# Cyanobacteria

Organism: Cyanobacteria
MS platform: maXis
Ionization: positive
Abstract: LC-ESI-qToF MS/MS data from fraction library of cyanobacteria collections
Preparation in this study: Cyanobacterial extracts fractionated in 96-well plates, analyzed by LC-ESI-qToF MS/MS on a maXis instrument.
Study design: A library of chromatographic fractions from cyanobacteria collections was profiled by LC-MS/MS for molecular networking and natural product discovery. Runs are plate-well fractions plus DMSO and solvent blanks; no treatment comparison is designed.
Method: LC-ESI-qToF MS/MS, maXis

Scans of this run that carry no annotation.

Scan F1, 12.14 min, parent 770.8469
strong (>30%): 227.057 363.098 431.117 499.138
medium (5-30%): 108.133 111.143 159.040 201.054 228.061 236.260 251.823 283.272 295.082 305.314 328.390 348.432 364.095 420.493 473.305 500.132 502.196 516.140 523.575 567.156 568.162 569.159 603.507 615.573 635.169 637.704 669.893 703.205 704.965 768.848 768.987 769.188

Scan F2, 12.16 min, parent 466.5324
strong (>30%): 159.036 227.056 228.067 261.113 266.088 357.863 363.098 387.171 460.114 464.739

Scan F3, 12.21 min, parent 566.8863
strong (>30%): 159.000 227.004 295.009 363.012 431.013
medium (5-30%): 209.206 228.010 230.985 257.275 296.011 301.239 311.999 364.018 433.019 497.042 499.034 505.492 506.678 520.694 523.711 530.646 563.474 563.635 563.748 564.755 565.006 565.152
weak (<5%): 432.026 510.677

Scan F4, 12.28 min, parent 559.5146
strong (>30%): 168.183 217.022 227.057 277.343 281.282 289.288 300.932 331.018 353.062 363.097 431.124 556.689 556.745 557.751 557.784 557.958

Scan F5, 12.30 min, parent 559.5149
strong (>30%): 149.139 218.977 227.002 352.887 417.474 490.986 493.238 526.956 538.732 556.470 556.710 557.386 557.503 557.619 557.629 559.512
medium (5-30%): 105.092 107.995 208.151 264.331 273.227 277.206 290.927 295.015 321.308 352.979 380.005 417.974 447.498 462.508 489.034 493.994 502.994 511.480 519.112 550.695

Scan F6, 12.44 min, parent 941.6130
strong (>30%): 226.989 362.985 430.990 498.973 634.981 939.852
medium (5-30%): 158.113 228.990 242.968 244.886 285.283 294.990 313.323 321.044 349.213 365.170 366.983 380.326 405.335 420.915 522.670 566.994 659.477 667.387 685.141 685.496 687.480 702.979 760.887 770.974 771.996 779.684 787.984 811.603 873.849 874.839

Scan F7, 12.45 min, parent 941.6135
strong (>30%): 941.617
medium (5-30%): 226.950 362.924 430.910 498.899 566.896 634.873 659.354 660.346 685.374 931.346 939.614
weak (<5%): 158.961 227.952 268.957 276.848 277.178 279.154 431.897 523.601 556.849 563.180 668.882 669.387 683.508 687.398 744.512 771.849 774.388 804.841 838.841 874.697 878.024 922.765 937.795 938.015

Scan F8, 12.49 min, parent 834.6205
strong (>30%): 226.951
medium (5-30%): 158.963 217.753 236.154 263.193 269.874 294.936 347.045 354.897 360.261 362.930 391.278 395.308 401.932 421.077 430.910 436.860 498.903 522.377 524.624 530.383 531.393 566.889 567.892 583.248 583.310 585.499 604.526 634.877 648.245 702.867 717.656 770.860 831.580 831.670 834.610

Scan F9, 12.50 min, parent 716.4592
strong (>30%): 716.458
medium (5-30%): 124.939 152.066 158.960 191.038 226.952 241.077 242.932 244.915 266.950 285.240 292.070 296.999 301.178 306.992 307.218 312.209 320.878 326.219 352.892 378.899 430.904 446.895 456.118 482.849 498.903 580.623 583.876 584.528 613.520 624.499 646.418 647.436 650.442 651.456 714.641

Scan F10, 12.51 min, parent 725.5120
strong (>30%): 685.432 686.433
medium (5-30%): 208.203 226.951 294.941 309.157 313.174 336.929 420.903 445.296 447.295 469.270 497.302 592.807 658.794 685.751 687.439 705.060 720.860 723.487 725.519
weak (<5%): 158.968 203.059 260.133 287.962 366.896 456.834 459.312 466.523 504.978 524.836 670.601 687.378 687.509 689.478 722.598

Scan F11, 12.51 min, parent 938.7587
strong (>30%): 158.965 226.949 430.916 530.523 685.368
medium (5-30%): 216.921 283.257 294.938 362.919 365.092 420.813 425.497 431.909 498.908 514.242 523.598 558.870 566.880 597.778 631.238 634.870 644.456 647.248 659.365 659.443 660.360 662.523 670.457 685.454 686.380 697.492 761.281 770.844 844.842 873.695 938.765
